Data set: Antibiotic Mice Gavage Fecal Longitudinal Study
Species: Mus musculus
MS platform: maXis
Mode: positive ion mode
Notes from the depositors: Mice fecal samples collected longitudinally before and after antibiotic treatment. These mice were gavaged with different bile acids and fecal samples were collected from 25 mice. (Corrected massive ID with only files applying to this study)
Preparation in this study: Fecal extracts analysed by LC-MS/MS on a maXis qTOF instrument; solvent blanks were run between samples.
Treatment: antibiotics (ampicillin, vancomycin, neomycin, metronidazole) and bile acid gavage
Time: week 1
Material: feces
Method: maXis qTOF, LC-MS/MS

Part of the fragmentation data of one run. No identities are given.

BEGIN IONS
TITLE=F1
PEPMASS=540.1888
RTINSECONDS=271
148.0035 100
484.2511 35
395.2523 24
413.2649 18
502.2592 17
485.2551 11
520.2739 11
503.2688 9
521.2796 7
396.2588 7
538.2529 6
149.9980 6
135.1170 6
462.2737 5
319.2359 5
486.2562 5
359.2284 5
414.2751 5
413.2194 5
142.1622 5
337.2504 4
360.2440 4
126.0241 4
397.2567 4
230.0445 4
506.2333 4
163.1116 4
522.2975 4
END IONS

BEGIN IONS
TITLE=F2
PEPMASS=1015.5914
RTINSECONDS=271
462.2687 100
480.2762 71
498.2863 66
463.2683 36
516.2967 29
499.2914 22
481.2778 19
464.2641 17
337.2508 11
517.3039 8
386.2399 7
500.2903 7
482.2790 6
498.2291 5
538.2725 5
207.0615 5
177.0518 5
451.1521 4
494.2741 4
516.1918 4
481.2286 3
465.2858 3
1015.5779 3
188.0684 3
622.0310 3
387.2476 3
483.2881 3
574.1836 3
END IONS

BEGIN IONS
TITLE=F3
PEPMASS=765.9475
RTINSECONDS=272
462.2692 100
480.2739 58
463.2701 38
498.2867 38
516.3011 31
499.2945 20
464.2714 15
517.3043 13
481.2888 13
500.2900 9
213.1122 6
126.0137 5
337.2486 5
241.1546 5
159.1264 5
327.2084 5
535.1152 5
480.1622 5
514.2936 4
537.1338 4
362.1997 4
468.3265 4
478.2712 4
227.1493 4
485.2383 4
516.7829 4
208.0569 4
645.2481 4
END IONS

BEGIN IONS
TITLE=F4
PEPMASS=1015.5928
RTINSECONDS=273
462.2662 100
480.2788 71
498.2866 52
463.2679 48
516.2937 32
499.2885 28
481.2824 28
538.2757 20
517.2983 14
464.2325 14
174.0515 11
464.2680 10
480.2241 8
539.2783 8
499.2124 8
460.2885 7
338.2626 7
481.2191 7
501.2784 6
320.2455 6
465.2603 6
416.2264 6
145.0527 6
529.3055 6
209.0668 6
483.2810 5
442.2880 5
500.2884 5
END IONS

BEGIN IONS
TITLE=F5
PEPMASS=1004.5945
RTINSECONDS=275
489.3077 100
374.2471 59
229.1546 38
462.2686 32
375.2465 21
480.2788 20
491.3100 16
490.3149 15
261.1613 12
464.2700 9
516.2836 9
538.2801 9
463.2740 8
498.2808 8
460.2930 7
207.0705 7
190.0533 6
481.3051 5
322.2102 5
130.0510 5
155.0752 5
499.2882 5
696.3205 5
489.2181 5
299.1158 5
462.1441 5
177.0519 5
467.2824 5
END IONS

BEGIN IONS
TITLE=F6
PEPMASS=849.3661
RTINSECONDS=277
177.0550 100
439.1862 77
147.0441 28
615.2317 24
323.0938 24
585.2179 17
411.1904 17
587.2354 12
616.2296 10
586.2194 10
440.1908 10
178.0605 8
326.2270 7
208.0590 6
341.1164 6
441.1910 6
324.0921 6
162.0555 6
145.0263 5
585.1711 5
557.2145 5
192.0684 5
462.2843 4
413.2504 4
750.4437 4
463.2873 4
369.0930 4
174.0603 4
END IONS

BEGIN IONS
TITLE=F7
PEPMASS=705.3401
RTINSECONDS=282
208.0598 100
162.0563 54
190.0483 33
209.0670 27
197.0797 22
126.0221 17
462.2782 14
337.2530 11
481.2795 10
355.2584 10
191.0508 10
462.2514 9
302.0912 9
116.0716 9
177.0558 8
335.2420 7
207.0637 7
165.0661 7
227.0255 7
109.1089 7
533.3456 7
301.1429 7
136.0803 7
699.2748 7
211.1270 6
277.2127 6
181.1175 6
199.1407 6
END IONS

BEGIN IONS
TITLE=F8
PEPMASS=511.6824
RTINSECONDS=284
160.0427 100
324.1363 37
333.0867 33
106.0639 29
184.0719 29
174.0555 27
397.3054 21
191.0836 20
177.0518 17
287.2000 15
201.0662 14
208.1101 13
135.1175 13
259.0716 12
398.3098 11
331.0762 10
163.0483 10
134.0293 10
116.0682 9
162.0402 9
85.0295 9
307.1095 8
296.1466 8
325.1363 8
326.1410 8
337.2508 8
327.1301 8
413.2682 8
END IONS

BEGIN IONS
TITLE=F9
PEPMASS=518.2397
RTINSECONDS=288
277.1800 100
438.2873 91
123.0453 51
85.0294 34
439.2931 23
379.2137 20
278.1839 18
249.1849 14
337.2516 12
184.0749 10
135.1142 10
126.0229 9
185.1317 9
208.0609 8
163.0762 8
177.0555 7
95.0867 7
123.0887 7
462.2801 7
295.1949 7
161.1335 7
157.1011 7
319.2451 6
91.0565 6
147.1216 6
145.1042 6
149.0617 5
148.1241 5
END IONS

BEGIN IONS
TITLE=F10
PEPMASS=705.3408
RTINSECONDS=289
208.0605 100
190.0528 36
162.0550 32
149.1311 9
209.0609 9
190.0245 8
215.1381 8
480.2985 7
177.0565 7
147.1129 7
163.0616 7
355.2626 6
187.1071 6
337.2623 5
193.0938 5
175.1095 5
145.0992 5
375.0845 5
498.3027 5
303.1351 5
415.2148 5
211.1404 5
309.2545 5
114.0545 5
472.2390 5
213.1264 4
202.0749 4
311.2296 4
END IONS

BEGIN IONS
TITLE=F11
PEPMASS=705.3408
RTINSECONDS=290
208.0591 100
162.0519 25
190.0465 14
126.0214 12
480.2755 11
161.1317 8
209.0627 8
213.1624 7
531.3351 7
355.2672 7
337.2526 7
191.0494 6
643.3522 6
177.0555 6
114.0567 6
462.2814 6
183.1165 6
319.2458 6
214.1271 6
264.1946 6
358.2114 6
259.0998 5
703.5450 5
228.1144 5
145.0311 5
244.1182 5
251.1298 5
148.0021 5
END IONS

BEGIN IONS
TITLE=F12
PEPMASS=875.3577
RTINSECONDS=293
177.0537 100
291.1344 92
292.1330 20
167.0690 15
351.0898 15
593.2067 14
417.1595 13
682.2814 12
439.1853 12
857.3624 12
178.0595 11
565.2013 10
207.0675 10
615.2355 9
248.1283 9
681.2820 9
681.3184 8
318.0890 8
293.2130 8
703.3297 8
313.1079 7
191.0658 7
409.1166 7
251.1344 6
595.2023 6
367.1246 6
175.0780 6
589.2528 6
END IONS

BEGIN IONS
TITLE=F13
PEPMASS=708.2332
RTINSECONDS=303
462.2634 100
463.2667 41
208.0618 33
669.3138 33
160.0417 26
324.1396 16
333.0912 15
706.3426 15
464.2491 11
705.3325 11
177.0596 11
480.2760 10
540.1781 10
670.3371 9
687.3317 9
209.0653 8
464.2940 8
688.3419 8
338.2459 8
191.0840 8
452.2610 7
529.3121 7
319.2388 6
515.2159 6
498.2812 6
150.0563 5
178.0638 5
107.0490 5
END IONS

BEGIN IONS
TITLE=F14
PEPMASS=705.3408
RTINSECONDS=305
462.2661 100
208.0605 47
337.2514 33
463.2660 27
319.2416 21
126.0231 18
162.0536 16
190.0478 13
464.2725 11
209.1340 10
227.1404 10
530.2612 8
338.2580 7
352.1656 6
227.1803 6
380.1883 5
116.0721 5
215.1447 5
148.0014 4
333.0903 4
211.1454 4
234.0812 4
241.1924 4
281.2266 4
210.1355 4
199.1466 4
670.3281 4
191.0459 3
END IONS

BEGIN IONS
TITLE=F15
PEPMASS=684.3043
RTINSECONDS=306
151.0730 100
191.1086 38
358.2028 36
126.0227 35
222.0750 30
234.0722 27
508.2793 25
205.1206 21
149.1317 18
327.1034 16
175.1081 15
622.0325 15
235.0741 13
207.0626 13
383.2611 13
160.0422 12
248.1011 12
217.0856 11
365.2443 11
233.1874 11
333.0871 11
187.1465 10
370.2086 10
208.0602 10
260.0832 10
383.2154 10
248.0815 9
509.3108 9
END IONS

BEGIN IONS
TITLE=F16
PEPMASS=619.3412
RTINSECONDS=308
540.0051 100
558.0178 30
477.9857 29
393.9727 26
475.9916 24
455.9830 21
165.0868 12
413.9846 10
151.0777 9
415.9800 9
191.1107 8
263.1393 8
351.9692 7
541.0063 7
331.9502 6
475.9144 6
353.9471 5
602.0183 5
357.2148 5
457.9837 5
213.0113 5
125.9918 5
290.9202 5
387.1818 5
328.1996 5
274.9377 5
208.0649 5
367.0948 5
END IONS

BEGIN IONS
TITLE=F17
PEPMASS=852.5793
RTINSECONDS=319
379.2941 100
361.2825 66
380.2927 24
362.2848 17
344.2563 17
365.3338 8
383.3326 8
177.0576 7
362.2563 6
89.1077 6
229.0419 6
245.1429 6
229.1488 6
802.3187 6
215.1393 5
319.1395 5
174.0630 5
376.3271 5
366.3335 5
223.1559 5
305.2716 5
636.8591 4
213.1316 4
478.1937 4
175.0645 4
365.3035 4
312.1820 4
340.2934 4
END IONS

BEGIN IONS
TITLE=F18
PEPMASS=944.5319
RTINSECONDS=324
441.3710 100
423.3633 91
424.3679 49
141.0186 36
442.3759 35
599.3875 25
147.0623 21
305.0829 17
129.0558 16
159.0312 13
163.0613 12
221.1931 12
219.1723 12
339.0904 11
217.1949 11
365.3168 11
203.1831 11
315.2704 11
443.3667 11
215.1785 10
321.0808 10
165.0732 10
383.3402 9
191.1779 9
205.1546 8
323.0958 8
425.3596 8
635.4127 8
END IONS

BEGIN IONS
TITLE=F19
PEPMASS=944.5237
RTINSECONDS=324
441.3745 100
423.3630 68
442.3780 35
424.3645 30
599.3915 26
129.0535 16
141.0171 16
219.1767 14
305.0869 12
217.1966 10
147.0672 10
405.3508 9
177.0370 9
203.1770 9
189.1636 9
159.0324 8
287.0764 8
177.1599 8
233.1937 8
261.2190 8
601.3996 7
193.1607 7
215.1772 7
425.3666 6
441.3132 6
204.1790 6
189.0351 6
636.4346 6
END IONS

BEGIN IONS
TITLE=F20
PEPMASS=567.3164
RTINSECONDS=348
226.0873 100
198.0908 28
227.0896 14
116.0709 10
339.1686 9
321.1654 6
191.1098 5
151.0771 5
228.0967 4
233.1366 4
192.0450 3
221.2693 3
147.0457 3
243.9796 3
200.0847 3
357.2402 3
120.0826 3
216.1372 3
86.0952 3
213.0412 3
440.2592 3
447.3035 3
243.0945 3
135.0796 3
208.1007 3
235.1870 3
340.1772 3
124.0808 3
END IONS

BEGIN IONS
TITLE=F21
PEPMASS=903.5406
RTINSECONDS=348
589.2977 100
590.3022 36
217.1348 16
591.3089 10
425.2782 8
312.1912 7
427.2849 7
245.1324 6
556.3171 6
407.2433 6
209.0815 6
779.4708 6
211.1450 5
183.1343 5
379.2661 5
359.2808 4
229.1504 4
417.3264 4
147.1084 4
139.0824 4
147.0708 4
354.2617 4
454.2577 4
591.2523 4
401.2938 4
590.2389 4
501.3593 4
234.0730 4
END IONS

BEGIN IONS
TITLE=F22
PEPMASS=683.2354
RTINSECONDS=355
299.1399 100
397.1089 18
300.1399 16
423.3531 7
397.0782 7
622.0201 7
137.0613 6
398.1147 6
381.9114 6
256.1209 6
159.1151 5
488.2413 5
112.1204 5
171.0501 5
285.1872 5
270.1290 5
306.1248 5
435.2281 5
510.2702 5
207.1663 5
308.2146 5
163.1509 5
295.1365 5
679.4332 5
297.1787 5
611.8316 5
437.1474 5
503.3165 5
END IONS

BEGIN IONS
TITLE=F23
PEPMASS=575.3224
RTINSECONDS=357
271.1815 100
299.1753 32
272.1843 30
319.1839 24
206.0982 13
400.2567 12
399.2466 11
229.1534 10
320.1881 9
158.0985 9
165.0897 6
300.1545 5
412.2497 5
136.0737 5
116.0716 5
153.0850 5
158.0729 5
247.0895 4
205.1218 4
157.1045 4
347.1759 4
98.0965 4
186.1013 4
119.0860 4
242.1169 4
175.0440 3
204.1752 3
348.1852 3
END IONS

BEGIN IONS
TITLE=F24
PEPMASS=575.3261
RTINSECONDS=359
271.1802 100
299.1736 36
272.1879 29
399.2423 29
206.0996 22
319.1820 21
229.1507 13
300.1764 13
124.1106 11
400.2485 10
141.0177 10
175.0681 9
216.1416 9
172.1134 8
95.0835 8
412.2643 8
187.1451 8
289.2461 8
320.1833 7
255.1702 6
158.0965 6
163.1106 6
273.1926 6
288.0898 6
259.0700 6
277.2234 6
91.0551 6
397.2186 6
END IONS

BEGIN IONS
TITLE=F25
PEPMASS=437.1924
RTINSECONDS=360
437.1944 100
303.1213 13
422.2987 10
135.0802 8
91.0483 7
323.2752 6
211.1126 6
119.0724 6
230.0569 6
258.1760 6
194.0828 6
435.1385 6
273.1478 6
347.1315 6
173.0945 6
253.1798 6
175.1448 5
226.1157 5
331.2161 5
101.0713 5
147.1154 5
145.0264 5
307.2002 5
108.0898 5
170.0739 5
END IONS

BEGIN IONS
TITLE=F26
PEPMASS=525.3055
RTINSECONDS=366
184.0749 100
269.1623 28
185.0827 13
297.1660 10
294.2443 6
122.1031 6
128.0629 5
235.1003 5
131.0842 5
236.0843 5
116.0685 4
145.0252 4
105.0042 4
147.1094 4
124.9432 4
325.1992 4
317.2475 4
203.1114 4
257.2179 4
427.1834 4
110.0662 3
121.0991 3
123.0394 3
END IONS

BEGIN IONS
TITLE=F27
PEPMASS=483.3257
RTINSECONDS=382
184.0728 100
104.1079 21
308.2934 20
125.0002 10
309.3008 5
299.2623 4
86.0950 4
185.0810 4
258.1099 3
339.2863 2
206.0997 2
85.0301 1
98.0599 1
98.1012 1
125.1004 1
161.0996 1
171.0759 1
END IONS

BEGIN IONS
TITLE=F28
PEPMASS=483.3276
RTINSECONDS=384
184.0735 100
308.2944 61
104.1042 21
309.2922 13
185.0771 11
86.0985 10
299.2554 9
186.0712 6
405.2631 5
137.0621 4
310.3073 4
134.1327 4
203.1675 4
207.1255 3
146.0558 3
249.1550 3
311.9934 3
173.1319 3
99.0633 3
258.1126 3
98.0583 3
131.0835 3
136.0735 3
296.1102 3
135.1152 3
126.0244 3
137.1339 3
279.2006 3
END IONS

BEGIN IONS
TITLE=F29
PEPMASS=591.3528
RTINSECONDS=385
335.2104 100
222.1260 74
188.1451 46
336.2164 40
363.2106 37
223.1364 23
229.1558 12
184.0702 10
205.1555 10
147.0409 8
294.2157 8
215.1792 8
476.2833 7
364.2018 7
148.0011 7
240.0951 7
130.0598 7
95.0785 7
123.0462 6
159.1185 6
175.1147 6
177.0548 6
116.0760 6
147.1131 6
193.1073 6
250.1232 6
365.2191 6
149.0998 6
END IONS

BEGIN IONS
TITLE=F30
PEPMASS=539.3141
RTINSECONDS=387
483.2469 100
104.1068 58
146.9816 8
337.2729 8
484.2533 7
86.0964 3
502.3215 3
338.2792 1
503.2776 1
537.3359 1
160.0422 1
483.1223 1
105.1073 1
502.2433 1
146.9562 1
455.1788 1
359.2478 1
365.3316 1
149.1062 1
316.0203 1
273.0977 1
351.2886 1
END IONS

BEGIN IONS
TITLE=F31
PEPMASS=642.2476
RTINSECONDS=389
151.0736 100
175.0726 15
165.0931 13
291.0821 12
502.3125 10
211.2074 9
346.0052 9
429.3526 9
104.1046 9
466.3387 9
206.0542 8
226.0137 8
305.9742 8
159.1219 7
199.0258 7
217.0849 7
184.0669 7
293.2929 7
295.1666 7
337.2403 7
205.1142 6
179.1149 6
413.3419 6
241.1996 6
415.3514 5
471.3425 5
258.1353 5
288.9815 5
END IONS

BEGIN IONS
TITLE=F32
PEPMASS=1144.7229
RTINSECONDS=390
520.3381 100
521.3436 46
542.3217 15
522.3467 9
104.1037 8
184.0763 8
563.3165 7
314.2817 6
606.3467 6
544.3291 5
543.3225 5
666.1326 4
460.3068 4
END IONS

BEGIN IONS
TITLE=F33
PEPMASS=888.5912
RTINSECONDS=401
518.3211 100
519.3224 26
104.1066 24
459.2470 9
460.2498 5
520.3256 4
392.2804 3
395.2958 2
498.3474 2
234.0381 1
105.1043 1
147.0649 1
496.3302 1
145.1000 1
280.2670 1
352.0970 1
186.1497 1
562.4062 1
663.8220 1
306.2580 1
END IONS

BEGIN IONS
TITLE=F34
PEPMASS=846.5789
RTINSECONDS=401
518.3209 100
459.2447 31
519.3281 27
104.1084 21
460.2426 5
518.2099 4
461.2552 4
520.3230 3
87.1021 3
153.1048 3
521.3314 3
654.3424 2
474.3095 2
END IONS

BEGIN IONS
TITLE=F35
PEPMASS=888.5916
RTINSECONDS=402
518.3218 100
519.3279 24
459.2486 22
104.1060 11
519.2708 6
460.2478 6
496.3532 5
520.3311 5
459.2082 4
875.4730 3
231.2119 3
651.1019 3
155.0827 3
401.1944 3
415.3005 3
END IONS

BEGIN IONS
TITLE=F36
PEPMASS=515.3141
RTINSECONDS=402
459.2484 100
104.1069 50
460.2585 10
146.9828 9
313.2742 6
415.2244 4
478.3267 2
515.3080 2
110.0692 2
86.0945 2
513.3591 2
161.0468 2
478.2589 2
337.2766 2
263.2314 1
458.9918 1
223.2342 1
338.2038 1
314.2768 1
176.9872 1
211.1720 1
497.3379 1
126.0233 1
105.1117 1
459.0334 1
104.0630 1
416.2253 1
319.3071 1
END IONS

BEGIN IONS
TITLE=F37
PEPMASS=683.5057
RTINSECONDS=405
683.5035 100
213.1264 3
622.0324 3
457.2616 3
146.0753 2
155.1031 2
263.1832 2
379.2907 2
215.0975 2
508.1159 2
235.0839 2
463.1588 2
126.0206 2
240.0531 2
275.1597 2
END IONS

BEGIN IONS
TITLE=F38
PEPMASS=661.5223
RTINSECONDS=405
279.2303 100
297.2424 28
485.3586 26
261.2215 23
280.2352 14
109.1035 10
147.1153 10
262.2213 10
173.1261 8
486.3812 6
329.2691 6
298.2461 6
337.2762 5
233.2211 5
243.2113 5
137.1331 5
123.1158 5
315.2557 5
205.1574 5
223.1732 5
95.0890 5
483.3709 4
155.1102 4
244.2136 4
466.3823 4
219.0093 4
97.0629 4
140.1146 4
END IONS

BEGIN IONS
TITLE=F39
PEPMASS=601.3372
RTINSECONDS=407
341.3010 100
342.3058 31
199.0257 29
155.0098 14
261.0374 12
167.0682 11
217.0322 11
109.0258 8
213.1604 7
341.1189 6
279.2029 6
280.2630 6
343.3191 6
191.1818 6
130.0912 6
145.9998 6
275.2073 6
583.4442 6
141.0165 5
185.0805 5
203.1593 5
412.2431 5
335.0775 5
85.1012 5
162.1086 5
599.2761 5
125.1277 5
208.9332 5
END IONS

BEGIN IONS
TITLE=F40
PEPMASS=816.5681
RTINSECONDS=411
544.3356 100
104.1068 53
485.2649 53
545.3389 37
486.2730 15
546.3463 11
545.2946 7
247.1159 7
393.2651 7
199.1803 6
543.2090 6
487.2830 6
375.2448 6
244.1315 5
485.1740 5
233.1516 5
END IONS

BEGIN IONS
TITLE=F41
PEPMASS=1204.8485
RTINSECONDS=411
544.3365 100
522.3586 19
545.3348 17
544.2807 9
644.2715 7
545.2559 6
215.1272 5
104.1059 5
407.3210 5
483.2508 5
151.0735 5
312.1411 5
523.3606 5
297.1553 4
396.9976 4
543.3425 4
684.2767 4
392.3292 4
413.2883 4
520.2786 4
END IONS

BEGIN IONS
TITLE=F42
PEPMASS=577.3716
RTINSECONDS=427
137.0599 100
203.0692 43
177.0922 41
161.0613 39
191.1072 33
233.0802 20
277.0614 17
151.0747 16
148.0033 13
178.0934 10
138.0642 10
163.0744 10
205.1194 9
279.0839 9
175.0762 8
175.1435 8
259.0614 8
137.1348 7
317.0998 7
257.2233 7
203.1073 6
191.0334 6
204.0760 6
466.3492 6
141.0264 6
162.0708 6
155.0336 5
110.1095 5
END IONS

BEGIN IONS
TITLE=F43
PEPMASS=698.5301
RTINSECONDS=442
346.2716 100
375.2506 35
347.2709 15
347.2209 12
376.2554 9
348.2217 3
348.2748 2
349.2377 2
190.1379 2
304.2682 2
282.2793 2
159.0950 2
159.1237 1
175.0734 1
179.0720 1
END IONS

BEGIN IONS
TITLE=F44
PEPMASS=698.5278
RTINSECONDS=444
346.2714 100
375.2501 26
347.2181 21
347.2717 21
348.2288 6
376.2638 4
554.4306 4
177.0531 4
291.1865 4
389.2466 4
306.2774 3
205.1478 3
175.1461 3
310.0811 3
321.1054 3
282.0873 3
241.0550 2
422.2112 2
656.3734 2
END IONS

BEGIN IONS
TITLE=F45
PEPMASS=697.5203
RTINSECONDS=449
697.5187 100
306.2808 3
128.0679 2
321.2502 2
181.0766 2
225.0747 2
249.1469 2
573.3057 2
347.2186 1
245.0407 1
346.2936 1
695.5107 1
318.7860 1
404.2096 1
END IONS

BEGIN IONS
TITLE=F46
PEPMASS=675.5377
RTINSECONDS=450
279.2316 100
261.2220 31
280.2358 27
243.2090 20
297.2451 19
329.2725 15
165.1241 8
298.2454 8
311.2640 8
184.0748 8
223.1698 6
673.4035 6
209.1524 5
135.1151 5
159.1176 5
161.1300 5
219.1762 5
251.2073 5
166.1146 5
360.2796 4
215.1594 4
97.1029 4
293.2467 4
163.0726 4
181.1215 4
153.1285 4
209.9995 4
254.0292 4
END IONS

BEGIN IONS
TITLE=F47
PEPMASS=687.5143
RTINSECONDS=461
333.2394 100
377.2665 25
334.2429 12
335.2462 7
378.2654 6
139.1123 3
213.1234 2
336.2597 2
213.1637 2
337.2354 2
440.1927 2
209.1230 2
296.0705 2
519.2792 2
203.1320 2
84.0699 2
283.2380 2
322.1356 2
311.1845 2
127.0738 2
159.1178 1
374.2006 1
315.1019 1
519.3892 1
END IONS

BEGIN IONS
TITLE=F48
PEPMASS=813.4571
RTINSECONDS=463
377.2663 100
337.2707 16
378.2706 14
387.1672 13
413.1804 13
377.2090 6
441.1704 5
459.3372 5
443.1834 5
263.2363 5
264.2357 5
167.1487 5
383.2257 5
412.1655 4
359.0740 4
375.2689 4
123.1224 4
111.1117 4
147.1221 4
315.0696 4
388.1627 4
359.2627 4
355.2846 4
233.0683 4
338.2717 4
379.2800 3
446.1078 3
121.0995 3
END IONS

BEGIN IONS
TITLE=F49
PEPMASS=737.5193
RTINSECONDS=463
378.2679 100
379.2721 71
377.2664 54
380.2744 27
263.2359 18
409.1971 10
383.2364 6
337.2703 6
381.2779 6
411.1982 6
313.1000 5
410.1866 5
335.1656 4
383.7526 4
245.2237 3
384.2524 3
109.1008 3
190.1461 3
383.2864 3
291.2281 3
123.1161 3
109.0650 3
203.0024 3
315.0776 3
384.7754 3
378.1784 2
306.2690 2
367.3286 2
END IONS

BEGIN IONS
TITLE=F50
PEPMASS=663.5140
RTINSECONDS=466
377.2677 100
309.2389 39
378.2719 26
95.0805 7
355.2674 6
661.4631 5
275.0969 5
339.1717 4
379.2708 4
622.0076 4
125.0975 4
308.3048 4
310.2461 4
310.6616 4
306.2365 4
209.1219 4
458.3181 4
156.0780 3
475.3258 3
177.0601 3
111.0808 3
END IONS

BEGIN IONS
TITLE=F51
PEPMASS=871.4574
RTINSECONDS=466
377.2639 100
378.2611 28
162.9084 13
86.1004 5
411.2067 5
379.2777 5
426.2652 4
517.2511 4
159.1376 3
341.2162 3
389.2035 3
END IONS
